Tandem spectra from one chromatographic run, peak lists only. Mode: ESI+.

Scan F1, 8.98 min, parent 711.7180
59.064 66
60.065 15
264.269 36
614.497 7
614.631 11
632.632 100
634.620 29
635.633 38
648.656 7
650.649 32
653.659 7
670.214 7
676.440 11

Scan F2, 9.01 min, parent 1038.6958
116.967 2
195.036 46
310.313 4
371.053 59
389.064 100
844.669 17
844.753 5
978.706 3
1021.817 13
1021.858 4

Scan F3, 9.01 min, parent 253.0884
59.064 38
88.938 2
114.953 2
116.968 65
134.979 5
152.990 3
195.036 100
253.091 8

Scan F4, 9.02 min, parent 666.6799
59.064 41
95.084 3
195.035 13
264.266 79
266.276 10
279.288 42
311.301 8
313.278 17
607.583 15
608.634 31
631.581 24
631.648 8
648.631 46
648.664 100
649.538 16

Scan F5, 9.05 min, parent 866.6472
184.072 13
217.019 8
579.527 15
672.621 100
682.682 2
683.645 2
781.546 5
806.624 2
807.617 5
807.647 6
808.581 25

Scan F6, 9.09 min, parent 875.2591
59.063 6
59.087 1
60.065 1
184.073 6
185.082 1
195.035 1
217.015 2
411.048 3
575.493 1
577.506 6
599.493 1
599.511 1
601.504 4
760.567 3
815.552 2
815.597 11
816.551 1
816.581 1
816.601 6
816.652 5
816.709 15
817.703 1
837.733 1
856.765 3
875.260 100

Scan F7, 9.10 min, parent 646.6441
252.272 2
264.269 14
266.281 1
278.285 18
280.295 1
282.271 1
282.289 1
292.307 4
296.292 1
310.318 1
370.342 2
611.587 2
628.622 6
628.640 1
628.652 6
646.642 100

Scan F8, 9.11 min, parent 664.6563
264.267 13
278.282 21
292.300 3
296.296 3
616.634 2
628.634 10
646.645 100
664.654 27

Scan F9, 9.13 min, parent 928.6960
59.063 1
184.068 1
611.248 1
734.561 4
745.652 6
761.486 1
843.420 1
863.601 1
868.625 1
869.630 15
870.412 1
870.454 1
870.677 2
870.708 2
893.612 1
893.630 2
901.465 5
928.703 100

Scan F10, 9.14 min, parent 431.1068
116.969 15
195.035 64
237.083 100

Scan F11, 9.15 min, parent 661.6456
293.207 3
346.334 11
360.351 7
626.609 100
634.659 3
644.612 5

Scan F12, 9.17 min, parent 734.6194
59.064 2
184.072 26
195.036 2
337.269 3
339.288 5
361.312 8
369.353 9
371.071 1
385.007 2
435.338 3
437.345 4
437.376 1
461.358 5
463.375 4
489.386 3
491.393 2
491.416 7
493.427 5
519.442 12
521.461 2
547.460 6
547.500 2
575.503 17
627.263 4
635.659 6
669.348 2
676.664 1
676.695 1
686.643 8
699.598 8
699.634 2
699.666 3
716.629 2
716.682 5
717.594 12
734.623 100

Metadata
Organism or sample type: Homo sapiens
Study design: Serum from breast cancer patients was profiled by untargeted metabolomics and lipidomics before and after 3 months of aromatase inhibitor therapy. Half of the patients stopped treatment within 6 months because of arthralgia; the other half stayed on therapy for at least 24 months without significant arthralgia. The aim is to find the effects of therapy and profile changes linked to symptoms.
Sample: time: baseline; clinical group: no significant arthralgia, stayed on therapy; treatment: before aromatase inhibitor therapy; material: serum; method: positive mode
Project: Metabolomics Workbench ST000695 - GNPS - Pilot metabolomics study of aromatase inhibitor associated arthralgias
